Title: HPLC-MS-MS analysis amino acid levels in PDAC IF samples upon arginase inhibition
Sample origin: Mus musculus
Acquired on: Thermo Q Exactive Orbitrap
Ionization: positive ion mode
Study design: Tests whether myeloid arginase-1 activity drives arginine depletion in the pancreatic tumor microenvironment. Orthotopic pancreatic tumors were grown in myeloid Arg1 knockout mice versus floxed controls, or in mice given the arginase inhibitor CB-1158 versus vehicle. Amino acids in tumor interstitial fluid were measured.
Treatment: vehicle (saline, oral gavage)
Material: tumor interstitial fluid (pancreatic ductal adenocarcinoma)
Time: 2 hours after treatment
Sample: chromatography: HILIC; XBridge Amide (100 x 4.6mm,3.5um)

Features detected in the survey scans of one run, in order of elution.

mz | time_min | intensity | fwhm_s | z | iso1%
313.2358 | 3.50 | 6.1e4 | 9 | - | -
203.1064 | 3.50 | 6.0e4 | 10 | - | -
448.8374 | 3.52 | 3.2e5 | 9 | - | -
384.7717 | 3.52 | 3.0e5 | 9 | 2 | 31
121.0644 | 3.52 | 2.2e5 | 4 | - | -
242.2109 | 3.52 | 1.8e5 | 10 | - | -
140.0014 | 3.52 | 1.6e5 | 9 | - | -
343.1872 | 3.52 | 1.5e5 | 9 | - | -
149.0958 | 3.52 | 1.4e5 | 9 | - | -
80.9478 | 3.54 | 1.6e5 | 12 | - | -
415.3396 | 3.65 | 6.4e5 | 6 | - | -
397.1998 | 3.65 | 4.5e5 | 6 | - | -
283.1172 | 3.65 | 2.9e5 | 6 | - | -
387.3099 | 3.65 | 2.4e5 | 15 | - | -
250.1775 | 3.68 | 5.7e5 | 6 | - | -
425.1483 | 3.68 | 4.4e5 | 6 | - | -
286.2485 | 3.68 | 4.1e5 | 6 | 1 | 14
455.1643 | 3.68 | 2.9e5 | 6 | 1 | 24
409.1612 | 3.68 | 2.9e5 | 6 | - | -
315.1099 | 3.68 | 2.9e5 | 6 | - | -
409.1744 | 3.68 | 2.6e5 | 6 | - | -
344.2611 | 3.68 | 2.1e5 | 6 | 1 | 32
236.1618 | 3.68 | 1.7e5 | 4 | - | -
431.3470 | 3.68 | 1.4e5 | 6 | - | -
422.3468 | 3.68 | 1.4e5 | 8 | - | -
269.1283 | 3.68 | 1.2e5 | 6 | - | -
401.1579 | 3.68 | 1.2e5 | 7 | - | -
272.2331 | 3.68 | 1.1e5 | 7 | - | -
357.1583 | 3.68 | 9.3e4 | 6 | - | -
365.1844 | 3.68 | 8.8e4 | 4 | - | -
319.2260 | 3.68 | 8.3e4 | 7 | - | -
262.2011 | 3.68 | 7.7e4 | 7 | - | -
197.1534 | 3.68 | 7.3e4 | 7 | - | -
381.1581 | 3.68 | 7.2e4 | 4 | - | -
229.1798 | 3.68 | 6.4e4 | 6 | - | -
443.2761 | 3.68 | 5.8e4 | 6 | - | -
370.2773 | 3.68 | 5.7e4 | 7 | - | -
225.1958 | 3.68 | 5.3e4 | 6 | - | -
175.1480 | 3.68 | 5.1e4 | 9 | - | -
372.2926 | 3.68 | 4.6e4 | 4 | - | -
376.1739 | 3.68 | 4.3e4 | 6 | - | -
434.2061 | 3.68 | 4.2e4 | 6 | - | -
304.2115 | 3.68 | 4.1e4 | 9 | - | -
269.1743 | 3.68 | 3.8e4 | 7 | - | -
97.0647 | 3.68 | 3.3e4 | 12 | - | -
60.0561 | 3.68 | 3.1e4 | 6 | - | -
470.3492 | 3.70 | 5.2e5 | 6 | 2 | 46
266.1515 | 3.70 | 5.1e5 | 7 | 1 | 13
492.3623 | 3.70 | 4.7e5 | 7 | 2 | 47
420.2011 | 3.70 | 4.6e5 | 6 | 1 | 22
448.2320 | 3.70 | 4.6e5 | 7 | - | -
431.2056 | 3.70 | 3.3e5 | 6 | - | -
247.1663 | 3.70 | 2.9e5 | 6 | - | -
485.3569 | 3.70 | 2.8e5 | 9 | 1 | 26
469.1615 | 3.70 | 2.5e5 | 6 | 1 | 33
316.2113 | 3.70 | 2.4e5 | 7 | - | -
303.2314 | 3.70 | 2.3e5 | 6 | 1 | 18
240.2319 | 3.70 | 2.1e5 | 7 | - | -
254.2476 | 3.70 | 2.0e5 | 6 | - | -
441.1302 | 3.70 | 2.0e5 | 6 | - | -
390.0707 | 3.70 | 1.9e5 | 6 | - | -
372.3465 | 3.70 | 1.7e5 | 7 | - | -
252.1358 | 3.70 | 1.7e5 | 6 | - | -
346.3310 | 3.70 | 1.5e5 | 7 | - | -
381.1787 | 3.70 | 1.4e5 | 6 | - | -
200.1643 | 3.70 | 1.4e5 | 7 | - | -
403.1746 | 3.70 | 1.4e5 | 6 | - | -
448.8380 | 3.70 | 1.3e5 | 6 | - | -
376.3414 | 3.70 | 1.3e5 | 6 | - | -
384.2949 | 3.70 | 1.3e5 | 7 | - | -
369.2740 | 3.70 | 1.2e5 | 6 | - | -
427.3272 | 3.70 | 1.2e5 | 6 | - | -
211.1691 | 3.70 | 1.2e5 | 6 | - | -
418.1855 | 3.70 | 1.2e5 | 6 | - | -
493.3519 | 3.70 | 1.1e5 | 7 | - | -
400.3778 | 3.70 | 1.1e5 | 7 | - | -
193.1585 | 3.70 | 1.1e5 | 7 | - | -
471.3070 | 3.70 | 1.1e5 | 4 | - | -
463.3412 | 3.70 | 1.1e5 | 6 | 2 | 46
397.1525 | 3.70 | 1.0e5 | 6 | - | -
415.2916 | 3.70 | 9.1e4 | 6 | - | -
123.0803 | 3.70 | 8.6e4 | 7 | - | -
442.3365 | 3.70 | 8.5e4 | 6 | - | -
115.0753 | 3.70 | 7.7e4 | 9 | - | -
451.3633 | 3.70 | 7.3e4 | 6 | - | -
471.3381 | 3.70 | 7.1e4 | 7 | - | -
449.3251 | 3.70 | 6.9e4 | 6 | - | -
149.0596 | 3.70 | 6.7e4 | 9 | - | -
324.2376 | 3.70 | 6.7e4 | 6 | - | -
233.0783 | 3.70 | 6.6e4 | 6 | - | -
375.3099 | 3.70 | 6.2e4 | 6 | - | -
184.1806 | 3.70 | 6.1e4 | 7 | - | -
412.2900 | 3.70 | 6.1e4 | 6 | - | -
313.1408 | 3.70 | 6.0e4 | 6 | - | -
456.3161 | 3.70 | 6.0e4 | 7 | - | -
441.3286 | 3.70 | 6.0e4 | 6 | - | -
368.2634 | 3.70 | 5.8e4 | 6 | - | -
477.2456 | 3.70 | 5.7e4 | 4 | - | -
332.2061 | 3.70 | 5.7e4 | 6 | - | -
348.3099 | 3.70 | 5.6e4 | 7 | - | -
485.8564 | 3.70 | 5.6e4 | 6 | - | -
243.1827 | 3.70 | 5.5e4 | 12 | - | -
170.1286 | 3.70 | 5.4e4 | 7 | - | -
274.1647 | 3.70 | 5.3e4 | 6 | - | -
457.3248 | 3.70 | 5.3e4 | 6 | - | -
454.2793 | 3.70 | 5.2e4 | 4 | - | -
244.1540 | 3.70 | 5.2e4 | 6 | - | -
447.2000 | 3.70 | 5.1e4 | 7 | - | -
302.1956 | 3.70 | 5.1e4 | 6 | - | -
376.2330 | 3.70 | 4.8e4 | 7 | - | -
344.3155 | 3.70 | 4.8e4 | 6 | - | -
394.2433 | 3.70 | 4.7e4 | 7 | - | -
320.2061 | 3.70 | 4.7e4 | 6 | - | -
238.1201 | 3.70 | 4.7e4 | 8 | - | -
382.2585 | 3.70 | 4.7e4 | 6 | - | -
292.2114 | 3.70 | 4.6e4 | 6 | - | -
334.1853 | 3.70 | 4.6e4 | 6 | - | -
190.1257 | 3.70 | 4.6e4 | 9 | - | -
244.1906 | 3.70 | 4.5e4 | 6 | - | -
239.1277 | 3.70 | 4.5e4 | 6 | - | -
153.0906 | 3.70 | 4.4e4 | 9 | - | -
407.2296 | 3.70 | 4.3e4 | 7 | - | -
141.0907 | 3.70 | 4.2e4 | 6 | - | -
355.2593 | 3.70 | 4.2e4 | 6 | - | -
179.1429 | 3.70 | 4.1e4 | 9 | - | -
255.1588 | 3.70 | 4.1e4 | 11 | - | -
156.1381 | 3.70 | 4.0e4 | 9 | - | -
203.1831 | 3.70 | 3.9e4 | 9 | - | -
346.1680 | 3.70 | 3.7e4 | 6 | - | -
318.1902 | 3.70 | 3.5e4 | 12 | - | -
155.1065 | 3.70 | 3.5e4 | 12 | - | -
242.1749 | 3.70 | 3.4e4 | 4 | - | -
271.1541 | 3.70 | 3.3e4 | 6 | - | -
207.1238 | 3.70 | 3.2e4 | 14 | - | -
348.2736 | 3.70 | 3.2e4 | 6 | - | -
186.1486 | 3.70 | 3.1e4 | 20 | - | -
348.2011 | 3.70 | 3.0e4 | 20 | - | -
306.2270 | 3.70 | 2.9e4 | 4 | - | -
436.2537 | 3.70 | 2.9e4 | 17 | - | -
169.0858 | 3.70 | 2.8e4 | 6 | - | -
393.3101 | 3.73 | 1.7e5 | 10 | - | -
137.0960 | 3.73 | 3.0e4 | 14 | - | -
198.1275 | 3.75 | 7.6e4 | 11 | - | -
398.2742 | 3.75 | 3.3e4 | 12 | - | -
442.3003 | 3.78 | 4.4e4 | 12 | - | -
309.2266 | 3.78 | 4.3e4 | 12 | - | -
229.1432 | 3.80 | 1.1e5 | 18 | 1 | 12
216.1955 | 3.80 | 6.8e4 | 14 | - | -
86.0235 | 3.80 | 3.5e4 | 25 | - | -
109.1011 | 3.80 | 3.2e4 | 17 | - | -
264.1803 | 3.83 | 1.3e5 | 17 | - | -
279.2316 | 3.83 | 4.4e4 | 21 | - | -
290.1593 | 3.83 | 4.3e4 | 15 | - | -
146.1174 | 3.83 | 4.0e4 | 20 | - | -
486.3266 | 3.83 | 4.0e4 | 11 | - | -
283.1532 | 3.83 | 3.7e4 | 18 | - | -
184.0731 | 3.85 | 1.6e5 | 14 | - | -
122.0963 | 3.85 | 1.2e5 | 20 | 1 | 10
100.0392 | 3.85 | 4.9e4 | 27 | - | -
412.7766 | 3.85 | 4.9e4 | 11 | 2 | 73
410.7609 | 3.85 | 3.4e4 | 11 | 2 | 52
447.3458 | 3.85 | 3.0e4 | 23 | - | -
90.0912 | 3.88 | 2.8e5 | 18 | 1 | 4
443.3079 | 3.88 | 5.6e4 | 9 | 2 | 50
124.9997 | 3.88 | 5.5e4 | 14 | - | -
421.2950 | 3.88 | 3.9e4 | 9 | - | -
402.3933 | 3.88 | 3.8e4 | 11 | - | -
304.1749 | 3.88 | 3.7e4 | 19 | - | -
113.0960 | 3.88 | 3.3e4 | 17 | - | -
212.2006 | 3.91 | 2.4e5 | 14 | 1 | 13
398.7609 | 3.91 | 8.3e4 | 12 | 2 | 65
465.3205 | 3.91 | 6.0e4 | 9 | 2 | 40
419.1691 | 3.93 | 2.0e5 | 12 | 1 | 23
436.1957 | 3.93 | 1.4e5 | 12 | 1 | 24
251.1850 | 3.93 | 1.0e5 | 14 | - | -
401.1586 | 3.93 | 6.5e4 | 11 | 1 | 25
487.3338 | 3.93 | 6.3e4 | 11 | 2 | 43
223.1073 | 3.93 | 3.1e4 | 9 | - | -
384.2581 | 3.93 | 3.0e4 | 9 | - | -
108.0806 | 3.96 | 1.2e5 | 15 | - | -
428.2840 | 3.96 | 4.8e4 | 11 | - | -
108.0573 | 3.96 | 3.7e4 | 16 | - | -
354.2632 | 3.96 | 3.3e4 | 14 | - | -
122.5469 | 3.96 | 2.9e4 | 18 | - | -
330.3360 | 3.98 | 3.9e5 | 9 | 1 | 19
263.2001 | 3.98 | 1.7e5 | 9 | 1 | 19
436.3003 | 3.98 | 1.2e5 | 9 | 2 | 42
414.2870 | 3.98 | 9.6e4 | 10 | - | -
488.3417 | 3.98 | 8.4e4 | 7 | - | -
388.3929 | 3.98 | 7.1e4 | 7 | - | -
444.3153 | 3.98 | 5.8e4 | 10 | - | -
398.2888 | 3.98 | 4.8e4 | 10 | - | -
457.1249 | 3.98 | 4.2e4 | 11 | - | -
341.1482 | 3.98 | 3.4e4 | 7 | - | -
181.0196 | 3.98 | 3.3e4 | 9 | - | -
400.2896 | 3.98 | 3.3e4 | 10 | - | -
493.2397 | 3.98 | 3.2e4 | 7 | - | -
357.1210 | 3.98 | 2.9e4 | 6 | - | -
289.1406 | 3.98 | 2.8e4 | 12 | - | -
316.3204 | 4.01 | 2.7e5 | 9 | 1 | 17
